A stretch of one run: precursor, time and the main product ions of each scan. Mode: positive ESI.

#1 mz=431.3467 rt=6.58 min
| m/z | rel. int. |
|---|---|
| 95.0571 | 40 |
| 134.0028 | 49 |
| 151.0536 | 999 |
| 152.0574 | 117 |
| 177.0713 | 32 |
| 205.1057 | 35 |
| 217.1049 | 61 |
| 221.1004 | 90 |
| 431.3467 | 845 |

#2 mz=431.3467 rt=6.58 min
| m/z | rel. int. |
|---|---|
| 95.0577 | 24 |
| 123.0546 | 25 |
| 134.0038 | 29 |
| 151.0533 | 748 |
| 152.0565 | 82 |
| 165.0714 | 23 |
| 177.0720 | 55 |
| 191.0879 | 62 |
| 203.0890 | 43 |
| 205.1049 | 53 |
| 217.1062 | 51 |
| 221.1035 | 98 |
| 231.1238 | 37 |
| 413.3344 | 69 |
| 431.3476 | 999 |

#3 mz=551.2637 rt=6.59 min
| m/z | rel. int. |
|---|---|
| 378.1723 | 25 |
| 393.2011 | 29 |
| 407.2171 | 65 |
| 408.2207 | 51 |
| 420.1851 | 24 |
| 421.1939 | 35 |
| 421.2289 | 37 |
| 422.2373 | 27 |
| 423.2464 | 42 |
| 435.2119 | 59 |
| 436.2177 | 49 |
| 449.2237 | 28 |
| 451.2458 | 47 |
| 452.2526 | 27 |
| 495.2734 | 44 |
| 496.2777 | 36 |
| 507.2356 | 50 |
| 508.2445 | 50 |
| 523.2668 | 213 |
| 524.2703 | 92 |
| 536.2360 | 37 |
| 551.2634 | 999 |

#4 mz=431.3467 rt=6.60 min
| m/z | rel. int. |
|---|---|
| 123.0550 | 23 |
| 151.0533 | 697 |
| 152.0571 | 70 |
| 177.0711 | 45 |
| 191.0884 | 46 |
| 203.0896 | 36 |
| 205.1054 | 35 |
| 217.1063 | 37 |
| 221.1016 | 95 |
| 231.1238 | 35 |
| 413.3354 | 82 |
| 431.3469 | 999 |

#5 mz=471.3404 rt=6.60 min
| m/z | rel. int. |
|---|---|
| 98.9574 | 11 |
| 123.0178 | 6 |
| 137.1103 | 9 |
| 154.9888 | 103 |
| 161.1121 | 5 |
| 173.0001 | 18 |
| 173.0359 | 9 |
| 209.0572 | 6 |
| 229.0328 | 25 |
| 276.2308 | 6 |
| 277.2083 | 5 |
| 321.2632 | 22 |
| 322.2647 | 6 |
| 323.2632 | 5 |
| 419.2281 | 9 |
| 453.3416 | 7 |
| 469.2850 | 17 |
| 471.3403 | 999 |

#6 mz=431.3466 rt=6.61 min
| m/z | rel. int. |
|---|---|
| 123.0553 | 21 |
| 151.0534 | 681 |
| 152.0570 | 62 |
| 177.0713 | 35 |
| 191.0888 | 58 |
| 203.0895 | 42 |
| 205.1049 | 37 |
| 217.1069 | 44 |
| 221.1025 | 80 |
| 231.1222 | 37 |
| 413.3347 | 79 |
| 414.3403 | 25 |
| 431.3470 | 999 |

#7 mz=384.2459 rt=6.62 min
| m/z | rel. int. |
|---|---|
| 86.0674 | 87 |
| 123.0178 | 28 |
| 131.0251 | 56 |
| 135.0204 | 506 |
| 135.0936 | 17 |
| 136.0232 | 29 |
| 149.0370 | 20 |
| 161.0391 | 56 |
| 161.1131 | 17 |
| 175.0549 | 27 |
| 187.0556 | 41 |
| 283.1577 | 68 |
| 311.1511 | 18 |
| 382.3295 | 37 |
| 384.2455 | 999 |

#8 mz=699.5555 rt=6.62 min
| m/z | rel. int. |
|---|---|
| 189.1031 | 33 |
| 358.2541 | 105 |
| 358.7562 | 56 |
| 361.2633 | 999 |
| 362.2664 | 234 |
| 527.4008 | 49 |
| 527.9028 | 32 |

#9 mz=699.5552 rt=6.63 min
| m/z | rel. int. |
|---|---|
| 189.1032 | 38 |
| 358.2548 | 133 |
| 358.7559 | 67 |
| 361.2635 | 999 |
| 362.2664 | 251 |
| 363.2695 | 31 |
| 527.4015 | 64 |
| 527.9028 | 40 |

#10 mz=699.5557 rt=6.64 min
| m/z | rel. int. |
|---|---|
| 358.2547 | 140 |
| 358.7566 | 74 |
| 361.2637 | 999 |
| 362.2668 | 249 |
| 527.4026 | 62 |
| 527.9039 | 49 |

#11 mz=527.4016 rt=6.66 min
| m/z | rel. int. |
|---|---|
| 104.0794 | 54 |
| 124.9746 | 47 |
| 159.0913 | 37 |
| 184.0540 | 204 |
| 185.0555 | 37 |
| 189.1031 | 208 |
| 198.1086 | 234 |
| 358.2545 | 999 |
| 358.7569 | 416 |
| 359.2548 | 120 |
| 359.7629 | 33 |
| 377.2267 | 64 |
| 524.3712 | 151 |
| 525.3645 | 121 |
| 527.4092 | 34 |

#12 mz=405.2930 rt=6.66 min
| m/z | rel. int. |
|---|---|
| 151.0533 | 999 |
| 152.0564 | 89 |
| 191.0889 | 148 |
| 205.1063 | 37 |
| 387.2825 | 206 |
| 388.2865 | 50 |
| 403.2763 | 53 |

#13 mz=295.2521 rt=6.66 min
| m/z | rel. int. |
|---|---|
| 87.0134 | 86 |
| 95.0199 | 143 |
| 95.0570 | 33 |
| 113.0334 | 860 |
| 114.0372 | 58 |
| 127.0496 | 30 |
| 295.2521 | 999 |

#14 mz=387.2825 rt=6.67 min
| m/z | rel. int. |
|---|---|
| 81.0392 | 62 |
| 109.0728 | 52 |
| 131.0629 | 56 |
| 135.0549 | 52 |
| 145.0787 | 77 |
| 148.0979 | 45 |
| 151.0524 | 404 |
| 173.0763 | 63 |
| 175.0927 | 103 |
| 176.0630 | 103 |
| 177.0698 | 247 |
| 187.0900 | 58 |
| 189.1090 | 143 |
| 191.0885 | 999 |
| 192.0935 | 114 |
| 205.1056 | 267 |
| 206.1066 | 50 |
| 219.1349 | 44 |
| 339.3452 | 48 |
| 369.2912 | 56 |
| 385.3434 | 44 |
| 387.2825 | 410 |

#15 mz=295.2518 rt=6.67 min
| m/z | rel. int. |
|---|---|
| 87.0141 | 78 |
| 95.0209 | 73 |
| 95.0572 | 28 |
| 113.0336 | 621 |
| 114.0363 | 42 |
| 295.2521 | 999 |

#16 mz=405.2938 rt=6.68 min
| m/z | rel. int. |
|---|---|
| 151.0533 | 999 |
| 152.0564 | 97 |
| 191.0880 | 144 |
| 205.1052 | 43 |
| 387.2829 | 221 |
| 388.2848 | 53 |
| 403.2762 | 40 |

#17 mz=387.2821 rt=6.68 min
| m/z | rel. int. |
|---|---|
| 97.0739 | 40 |
| 109.0768 | 38 |
| 123.0926 | 46 |
| 135.0927 | 50 |
| 137.1077 | 41 |
| 151.0545 | 262 |
| 158.0512 | 45 |
| 161.0768 | 41 |
| 173.0749 | 52 |
| 175.0530 | 42 |
| 175.0937 | 53 |
| 176.0619 | 94 |
| 177.0720 | 206 |
| 189.1117 | 143 |
| 191.0888 | 999 |
| 192.0941 | 105 |
| 205.1069 | 263 |
| 219.1216 | 46 |
| 271.1470 | 44 |
| 369.2751 | 38 |
| 385.3433 | 39 |
| 387.2831 | 384 |

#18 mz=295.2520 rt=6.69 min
| m/z | rel. int. |
|---|---|
| 87.0143 | 73 |
| 95.0204 | 68 |
| 95.0568 | 24 |
| 113.0335 | 595 |
| 114.0366 | 24 |
| 277.2386 | 18 |
| 295.2520 | 999 |

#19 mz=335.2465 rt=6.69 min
| m/z | rel. int. |
|---|---|
| 79.0232 | 46 |
| 81.0396 | 63 |
| 83.0539 | 43 |
| 93.0415 | 58 |
| 95.0567 | 59 |
| 121.0768 | 37 |
| 123.0923 | 39 |
| 131.0648 | 49 |
| 133.0789 | 42 |
| 135.0968 | 50 |
| 178.1183 | 37 |
| 181.0373 | 50 |
| 259.2233 | 48 |
| 268.2831 | 83 |
| 271.2336 | 41 |
| 277.2472 | 50 |
| 295.2065 | 37 |
| 299.2299 | 37 |
| 301.7109 | 39 |
| 310.2206 | 80 |
| 317.2383 | 77 |
| 335.2469 | 999 |

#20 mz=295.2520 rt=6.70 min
| m/z | rel. int. |
|---|---|
| 81.0385 | 29 |
| 83.0558 | 24 |
| 87.0141 | 85 |
| 95.0208 | 82 |
| 95.0568 | 20 |
| 109.0744 | 20 |
| 113.0336 | 505 |
| 114.0365 | 32 |
| 277.2404 | 30 |
| 295.2516 | 999 |

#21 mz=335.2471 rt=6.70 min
| m/z | rel. int. |
|---|---|
| 81.0397 | 65 |
| 83.0538 | 97 |
| 93.0413 | 71 |
| 95.0555 | 78 |
| 119.0588 | 68 |
| 121.0767 | 100 |
| 130.9778 | 108 |
| 133.0797 | 59 |
| 135.0900 | 68 |
| 147.0965 | 91 |
| 149.1093 | 63 |
| 161.1140 | 68 |
| 197.1012 | 67 |
| 219.1907 | 135 |
| 241.0934 | 57 |
| 265.1685 | 71 |
| 268.2849 | 199 |
| 295.2203 | 78 |
| 317.2359 | 83 |
| 333.1567 | 70 |
| 333.3201 | 104 |
| 335.2465 | 999 |

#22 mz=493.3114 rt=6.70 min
| m/z | rel. int. |
|---|---|
| 81.0405 | 58 |
| 83.0541 | 64 |
| 95.0553 | 159 |
| 98.9559 | 233 |
| 123.0919 | 85 |
| 125.0726 | 47 |
| 140.0457 | 82 |
| 154.9883 | 882 |
| 173.0009 | 380 |
| 229.0317 | 480 |
| 247.0421 | 73 |
| 345.2324 | 84 |
| 353.2420 | 83 |
| 395.3253 | 57 |
| 419.2800 | 58 |
| 420.2719 | 75 |
| 421.2673 | 48 |
| 473.3577 | 47 |
| 490.3457 | 63 |
| 491.2713 | 80 |
| 491.3573 | 99 |
| 493.3102 | 999 |

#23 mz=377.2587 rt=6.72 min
| m/z | rel. int. |
|---|---|
| 374.7497 | 13 |
| 375.2439 | 201 |
| 377.2589 | 999 |

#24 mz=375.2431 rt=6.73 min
| m/z | rel. int. |
|---|---|
| 81.0391 | 7 |
| 95.0590 | 8 |
| 123.0903 | 5 |
| 124.9946 | 8 |
| 130.9776 | 19 |
| 150.0362 | 6 |
| 197.1040 | 10 |
| 206.1083 | 5 |
| 264.2303 | 5 |
| 319.1835 | 29 |
| 337.2008 | 16 |
| 338.2021 | 7 |
| 373.2427 | 8 |
| 373.2965 | 9 |
| 375.2435 | 999 |

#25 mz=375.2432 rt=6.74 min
| m/z | rel. int. |
|---|---|
| 89.0308 | 6 |
| 95.0206 | 6 |
| 95.0574 | 9 |
| 107.0581 | 8 |
| 113.0336 | 7 |
| 123.0913 | 13 |
| 124.9962 | 8 |
| 130.9770 | 10 |
| 149.1082 | 5 |
| 150.0326 | 6 |
| 189.1061 | 6 |
| 209.1366 | 8 |
| 263.2265 | 6 |
| 317.1695 | 7 |
| 320.1906 | 6 |
| 337.1912 | 10 |
| 357.2693 | 6 |
| 365.7142 | 6 |
| 373.2354 | 8 |
| 373.2998 | 33 |
| 373.7425 | 6 |
| 375.2432 | 999 |

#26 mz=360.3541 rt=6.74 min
| m/z | rel. int. |
|---|---|
| 91.0248 | 34 |
| 117.0436 | 56 |
| 119.0597 | 813 |
| 120.0637 | 51 |
| 240.2542 | 172 |
| 241.2553 | 32 |
| 358.2359 | 34 |
| 360.3553 | 999 |

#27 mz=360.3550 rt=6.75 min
| m/z | rel. int. |
|---|---|
| 91.0250 | 23 |
| 117.0453 | 30 |
| 119.0602 | 759 |
| 120.0638 | 74 |
| 240.2541 | 140 |
| 241.2552 | 26 |
| 242.2688 | 25 |
| 360.3550 | 999 |

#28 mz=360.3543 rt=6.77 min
| m/z | rel. int. |
|---|---|
| 119.0600 | 711 |
| 120.0631 | 90 |
| 240.2543 | 156 |
| 241.2549 | 23 |
| 317.1703 | 23 |
| 358.2668 | 22 |
| 360.3553 | 999 |

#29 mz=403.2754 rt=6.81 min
| m/z | rel. int. |
|---|---|
| 239.2217 | 11 |
| 343.2491 | 7 |
| 401.2584 | 231 |
| 403.2752 | 999 |

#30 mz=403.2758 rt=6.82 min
| m/z | rel. int. |
|---|---|
| 124.9948 | 21 |
| 401.2585 | 638 |
| 403.2752 | 999 |

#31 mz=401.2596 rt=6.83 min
| m/z | rel. int. |
|---|---|
| 82.9773 | 8 |
| 135.0176 | 8 |
| 149.1091 | 12 |
| 175.0923 | 6 |
| 180.0813 | 8 |
| 355.2512 | 6 |
| 381.3125 | 8 |
| 399.1997 | 8 |
| 399.2683 | 23 |
| 399.3113 | 35 |
| 401.2599 | 999 |

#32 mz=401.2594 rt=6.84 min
| m/z | rel. int. |
|---|---|
| 85.0327 | 6 |
| 123.0558 | 6 |
| 123.0906 | 9 |
| 124.9974 | 10 |
| 135.0538 | 6 |
| 137.0361 | 9 |
| 137.1073 | 6 |
| 149.1102 | 10 |
| 166.0466 | 6 |
| 168.0616 | 6 |
| 169.0298 | 9 |
| 175.0935 | 8 |
| 203.1621 | 6 |
| 245.2122 | 7 |
| 253.2467 | 6 |
| 344.2108 | 6 |
| 381.2973 | 10 |
| 388.2090 | 7 |
| 399.1865 | 7 |
| 399.2735 | 21 |
| 399.3170 | 32 |
| 401.2596 | 999 |

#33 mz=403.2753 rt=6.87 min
| m/z | rel. int. |
|---|---|
| 401.2615 | 124 |
| 403.2757 | 999 |

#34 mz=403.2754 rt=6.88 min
| m/z | rel. int. |
|---|---|
| 401.2599 | 195 |
| 403.2765 | 999 |

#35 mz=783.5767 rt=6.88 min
| m/z | rel. int. |
|---|---|
| 401.2594 | 401 |
| 402.2618 | 103 |
| 403.2752 | 999 |
| 404.2785 | 293 |
| 405.2844 | 80 |

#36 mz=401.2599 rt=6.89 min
| m/z | rel. int. |
|---|---|
| 95.0573 | 7 |
| 149.1092 | 6 |
| 342.2360 | 8 |
| 399.1955 | 7 |
| 399.2650 | 7 |
| 399.3188 | 8 |
| 401.2600 | 999 |

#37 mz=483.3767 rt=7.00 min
| m/z | rel. int. |
|---|---|
| 81.0377 | 56 |
| 83.0559 | 53 |
| 95.0571 | 46 |
| 109.0743 | 72 |
| 123.0919 | 33 |
| 130.0426 | 39 |
| 137.1097 | 47 |
| 151.1245 | 28 |
| 154.9925 | 39 |
| 171.0968 | 30 |
| 203.1631 | 38 |
| 208.0795 | 60 |
| 216.1268 | 27 |
| 243.2163 | 160 |
| 253.0949 | 24 |
| 261.2284 | 43 |
| 309.1975 | 35 |
| 447.3083 | 24 |
| 480.3321 | 29 |
| 481.3114 | 70 |
| 481.3633 | 513 |
| 483.3763 | 999 |

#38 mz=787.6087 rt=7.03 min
| m/z | rel. int. |
|---|---|
| 401.2598 | 111 |
| 402.2631 | 53 |
| 405.2908 | 999 |
| 406.2945 | 256 |
| 407.2966 | 41 |

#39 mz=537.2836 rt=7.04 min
| m/z | rel. int. |
|---|---|
| 392.1891 | 18 |
| 393.2000 | 25 |
| 406.2083 | 22 |
| 407.2160 | 73 |
| 408.2194 | 19 |
| 421.2321 | 87 |
| 422.2388 | 104 |
| 423.2430 | 27 |
| 435.2094 | 16 |
| 435.2472 | 33 |
| 436.2531 | 33 |
| 437.2649 | 74 |
| 438.2691 | 30 |
| 449.2310 | 32 |
| 493.2227 | 29 |
| 508.2437 | 29 |
| 509.2894 | 187 |
| 510.2903 | 73 |
| 521.2529 | 24 |
| 522.2579 | 40 |
| 523.2667 | 19 |
| 537.2844 | 999 |

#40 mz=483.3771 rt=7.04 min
| m/z | rel. int. |
|---|---|
| 83.0585 | 6 |
| 85.0701 | 10 |
| 89.0306 | 9 |
| 95.0556 | 7 |
| 97.0719 | 16 |
| 111.0901 | 16 |
| 123.0552 | 5 |
| 125.1082 | 6 |
| 207.1931 | 10 |
| 208.0850 | 8 |
| 225.2096 | 18 |
| 243.2182 | 62 |
| 480.3035 | 9 |
| 480.3610 | 7 |
| 480.3973 | 8 |
| 481.2927 | 18 |
| 481.3616 | 150 |
| 483.3780 | 999 |

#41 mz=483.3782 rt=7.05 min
| m/z | rel. int. |
|---|---|
| 95.0577 | 20 |
| 111.0889 | 17 |
| 123.0904 | 14 |
| 140.0429 | 8 |
| 151.1253 | 10 |
| 154.9879 | 9 |
| 190.0652 | 11 |
| 208.0756 | 9 |
| 225.2048 | 18 |
| 229.0312 | 11 |
| 243.2181 | 64 |
| 451.3512 | 10 |
| 480.3181 | 23 |
| 481.3598 | 270 |
| 483.3761 | 999 |

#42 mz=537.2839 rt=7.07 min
| m/z | rel. int. |
|---|---|
| 391.1848 | 17 |
| 392.1915 | 17 |
| 406.2075 | 24 |
| 407.2150 | 65 |
| 408.2193 | 26 |
| 421.2328 | 75 |
| 422.2389 | 83 |
| 423.2433 | 29 |
| 435.2130 | 19 |
| 435.2451 | 21 |
| 436.2529 | 24 |
| 437.2643 | 72 |
| 438.2682 | 22 |
| 449.2273 | 41 |
| 493.2209 | 21 |
| 494.2631 | 20 |
| 508.2479 | 24 |
| 509.2880 | 191 |
| 510.2914 | 75 |
| 521.2534 | 22 |
| 522.2581 | 34 |
| 537.2843 | 999 |

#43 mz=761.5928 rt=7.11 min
| m/z | rel. int. |
|---|---|
| 377.2595 | 387 |
| 378.2618 | 123 |
| 379.2745 | 434 |
| 380.2774 | 101 |
| 403.2754 | 999 |
| 404.2787 | 360 |
| 405.2908 | 861 |
| 406.2950 | 208 |
| 407.2995 | 32 |

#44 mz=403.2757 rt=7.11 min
| m/z | rel. int. |
|---|---|
| 401.2596 | 26 |
| 403.2760 | 999 |

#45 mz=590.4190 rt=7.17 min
| m/z | rel. int. |
|---|---|
| 210.1108 | 169 |
| 219.1154 | 116 |
| 321.2695 | 56 |
| 359.2170 | 221 |
| 360.2167 | 35 |
| 377.2295 | 106 |
| 400.2675 | 999 |
| 400.7684 | 611 |
| 401.2398 | 52 |
| 401.2709 | 170 |
| 419.2448 | 35 |
| 587.4300 | 39 |
| 590.4172 | 33 |

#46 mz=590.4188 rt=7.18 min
| m/z | rel. int. |
|---|---|
| 210.1108 | 156 |
| 219.1158 | 92 |
| 321.2682 | 44 |
| 359.2191 | 159 |
| 360.2191 | 31 |
| 377.2263 | 64 |
| 400.2670 | 999 |
| 400.7696 | 522 |
| 401.2315 | 50 |
| 401.2695 | 153 |

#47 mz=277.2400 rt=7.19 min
| m/z | rel. int. |
|---|---|
| 81.0021 | 29 |
| 81.0393 | 18 |
| 83.0555 | 33 |
| 95.0205 | 494 |
| 96.0242 | 24 |
| 97.0725 | 15 |
| 147.0975 | 17 |
| 277.2404 | 999 |

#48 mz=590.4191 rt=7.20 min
| m/z | rel. int. |
|---|---|
| 189.1046 | 39 |
| 210.1104 | 155 |
| 219.1161 | 97 |
| 321.2719 | 46 |
| 359.2177 | 142 |
| 360.2198 | 36 |
| 377.2295 | 70 |
| 400.2674 | 999 |
| 400.7696 | 551 |
| 401.2298 | 43 |
| 401.2691 | 160 |

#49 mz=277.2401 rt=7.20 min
| m/z | rel. int. |
|---|---|
| 81.0388 | 23 |
| 83.0551 | 20 |
| 95.0205 | 421 |
| 95.0565 | 14 |
| 96.0238 | 25 |
| 277.2404 | 999 |

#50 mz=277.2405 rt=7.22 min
| m/z | rel. int. |
|---|---|
| 79.0216 | 16 |
| 81.0042 | 18 |
| 81.0392 | 36 |
| 83.0186 | 24 |
| 83.0546 | 21 |
| 93.0388 | 14 |
| 95.0203 | 450 |
| 95.0562 | 15 |
| 96.0236 | 52 |
| 109.0771 | 20 |
| 119.0600 | 22 |
| 277.2413 | 999 |

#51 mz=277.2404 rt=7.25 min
| m/z | rel. int. |
|---|---|
| 81.0028 | 27 |
| 81.0386 | 19 |
| 83.0547 | 26 |
| 95.0204 | 469 |
| 95.0571 | 35 |
| 96.0256 | 17 |
| 97.0718 | 34 |
| 109.0372 | 19 |
| 111.0900 | 16 |
| 277.2401 | 999 |

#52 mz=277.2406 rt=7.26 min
| m/z | rel. int. |
|---|---|
| 79.0239 | 14 |
| 81.0013 | 9 |
| 81.0393 | 34 |
| 83.0203 | 8 |
| 83.0557 | 80 |
| 85.0696 | 8 |
| 93.0464 | 9 |
| 95.0211 | 246 |
| 95.0586 | 33 |
| 96.0240 | 17 |
| 97.0718 | 14 |
| 111.0895 | 17 |
| 119.0527 | 14 |
| 123.0920 | 8 |
| 137.0767 | 10 |
| 149.0830 | 11 |
| 161.1138 | 10 |
| 190.9514 | 15 |
| 191.0893 | 12 |
| 222.1096 | 9 |
| 232.1425 | 9 |
| 277.2408 | 999 |

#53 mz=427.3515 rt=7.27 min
| m/z | rel. int. |
|---|---|
| 81.0391 | 34 |
| 83.0561 | 46 |
| 109.0743 | 32 |
| 111.0891 | 31 |
| 123.0918 | 33 |
| 135.0560 | 35 |
| 137.0723 | 47 |
| 149.0743 | 80 |
| 163.0918 | 83 |
| 165.0705 | 999 |
| 166.0730 | 113 |
| 175.0931 | 35 |
| 177.0725 | 73 |
| 189.0725 | 43 |
| 191.0900 | 109 |
| 202.0816 | 33 |
| 203.1236 | 41 |
| 205.1044 | 221 |
| 219.1209 | 32 |
| 231.1249 | 37 |
| 399.3172 | 62 |
| 427.3513 | 528 |

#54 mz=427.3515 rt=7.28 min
| m/z | rel. int. |
|---|---|
| 81.0404 | 39 |
| 83.0553 | 53 |
| 97.0737 | 32 |
| 109.0756 | 33 |
| 111.0902 | 33 |
| 137.0720 | 42 |
| 149.0748 | 90 |
| 163.0917 | 70 |
| 165.0708 | 999 |
| 166.0745 | 107 |
| 175.0909 | 37 |
| 177.0719 | 107 |
| 191.0881 | 103 |
| 203.0896 | 50 |
| 203.1265 | 31 |
| 205.1047 | 144 |
| 217.1081 | 31 |
| 219.1223 | 53 |
| 231.1225 | 41 |
| 345.2689 | 36 |
| 409.3379 | 36 |
| 427.3524 | 728 |

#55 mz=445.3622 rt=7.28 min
| m/z | rel. int. |
|---|---|
| 83.0556 | 157 |
| 95.0563 | 63 |
| 97.0723 | 63 |
| 109.0734 | 43 |
| 123.0934 | 41 |
| 137.0721 | 55 |
| 149.0736 | 130 |
| 163.0927 | 90 |
| 165.0711 | 999 |
| 166.0739 | 128 |
| 177.0724 | 117 |
| 191.0875 | 103 |
| 203.0882 | 63 |
| 203.1264 | 58 |
| 205.1043 | 139 |
| 217.1035 | 48 |
| 219.1230 | 56 |
| 231.1236 | 102 |
| 399.3173 | 37 |
| 427.3521 | 997 |
| 428.3517 | 382 |
| 429.3563 | 73 |

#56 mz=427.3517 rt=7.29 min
| m/z | rel. int. |
|---|---|
| 83.0554 | 67 |
| 95.0562 | 32 |
| 97.0733 | 67 |
| 111.0904 | 48 |
| 123.0903 | 32 |
| 135.0568 | 31 |
| 137.0723 | 41 |
| 149.0739 | 61 |
| 163.0901 | 53 |
| 165.0710 | 999 |
| 166.0732 | 93 |
| 177.0728 | 74 |
| 191.0871 | 97 |
| 203.0895 | 59 |
| 205.1055 | 112 |
| 215.1644 | 57 |
| 219.1215 | 32 |
| 231.1244 | 33 |
| 301.2053 | 34 |
| 345.2707 | 42 |
| 409.3394 | 100 |
| 427.3523 | 809 |

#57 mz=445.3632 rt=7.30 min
| m/z | rel. int. |
|---|---|
| 83.0555 | 47 |
| 95.0594 | 56 |
| 97.0721 | 43 |
| 137.0705 | 49 |
| 139.0527 | 36 |
| 149.0730 | 78 |
| 163.0926 | 47 |
| 165.0708 | 999 |
| 166.0741 | 91 |
| 173.0767 | 67 |
| 175.0910 | 45 |
| 177.0732 | 49 |
| 179.0848 | 76 |
| 191.0893 | 62 |
| 203.0904 | 95 |
| 203.1260 | 36 |
| 205.1042 | 154 |
| 206.1078 | 44 |
| 345.2733 | 36 |
| 427.3513 | 923 |
| 428.3576 | 294 |
| 445.3656 | 40 |

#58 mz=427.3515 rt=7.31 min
| m/z | rel. int. |
|---|---|
| 95.0570 | 68 |
| 121.0762 | 66 |
| 137.0732 | 64 |
| 159.0952 | 86 |
| 163.0913 | 90 |
| 163.1280 | 69 |
| 165.0705 | 999 |
| 166.0729 | 93 |
| 177.0707 | 76 |
| 177.1433 | 90 |
| 187.1315 | 92 |
| 189.1442 | 110 |
| 191.0889 | 94 |
| 193.1394 | 71 |
| 201.1461 | 109 |
| 203.1616 | 67 |
| 205.1045 | 101 |
| 207.1574 | 62 |
| 215.1647 | 72 |
| 409.3417 | 241 |
| 410.3435 | 119 |
| 427.3529 | 825 |

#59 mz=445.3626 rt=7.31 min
| m/z | rel. int. |
|---|---|
| 95.0553 | 82 |
| 124.9980 | 55 |
| 147.0559 | 68 |
| 151.0521 | 61 |
| 165.0704 | 835 |
| 166.0706 | 152 |
| 173.1157 | 57 |
| 177.0696 | 75 |
| 183.0206 | 87 |
| 189.0704 | 67 |
| 203.0882 | 74 |
| 205.1058 | 138 |
| 231.1276 | 74 |
| 275.1921 | 57 |
| 289.1970 | 85 |
| 345.2690 | 98 |
| 386.2717 | 61 |
| 399.3275 | 54 |
| 427.3519 | 999 |
| 428.3565 | 302 |
| 429.3600 | 72 |
| 443.2973 | 81 |

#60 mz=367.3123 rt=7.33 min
| m/z | rel. int. |
|---|---|
| 81.0381 | 67 |
| 83.0562 | 122 |
| 86.0667 | 121 |
| 93.0413 | 149 |
| 95.0573 | 247 |
| 97.0732 | 189 |
| 109.0752 | 249 |
| 121.0777 | 281 |
| 123.0904 | 162 |
| 125.1083 | 63 |
| 126.0211 | 72 |
| 135.0930 | 167 |
| 137.1063 | 89 |
| 149.1090 | 153 |
| 159.0941 | 82 |
| 175.1268 | 90 |
| 181.0377 | 65 |
| 296.3200 | 999 |
| 297.3224 | 228 |
| 308.2831 | 152 |
| 339.3524 | 130 |
| 365.3259 | 183 |

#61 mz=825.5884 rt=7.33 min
| m/z | rel. int. |
|---|---|
| 124.9950 | 32 |
| 385.2655 | 68 |
| 399.3175 | 95 |
| 403.2746 | 350 |
| 404.2777 | 104 |
| 443.2642 | 57 |
| 445.2861 | 999 |
| 446.2854 | 176 |
| 447.2942 | 57 |
| 823.5790 | 56 |

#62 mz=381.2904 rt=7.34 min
| m/z | rel. int. |
|---|---|
| 81.0052 | 22 |
| 83.0541 | 12 |
| 95.0216 | 48 |
| 95.0586 | 14 |
| 113.0336 | 94 |
| 114.0404 | 17 |
| 123.0918 | 14 |
| 125.1084 | 12 |
| 137.1125 | 16 |
| 149.1129 | 14 |
| 173.1127 | 16 |
| 221.1755 | 12 |
| 225.1709 | 15 |
| 303.2578 | 227 |
| 304.2628 | 45 |
| 321.2704 | 90 |
| 322.2676 | 22 |
| 363.2931 | 14 |
| 379.1696 | 19 |
| 379.2806 | 22 |
| 379.3227 | 23 |
| 381.2902 | 999 |

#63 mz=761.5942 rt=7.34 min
| m/z | rel. int. |
|---|---|
| 377.2616 | 42 |
| 378.2620 | 32 |
| 381.2895 | 268 |
| 382.2929 | 45 |
| 403.2753 | 999 |
| 404.2793 | 342 |
| 405.2824 | 61 |

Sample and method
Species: Homo sapiens
Acquired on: maXis
Study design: Evaluation of a fecal sampling kit by LC-MS, comparing swab storage solutions of 95% versus 100% ethanol. Kit components (swabs, solutions) and solvents were run as blanks alongside human fecal swab samples.
Material: feces on swab
Treatment: storage in 95% ethanol
Title: 20200205 FecalKit LCMS Evaluation
MassIVE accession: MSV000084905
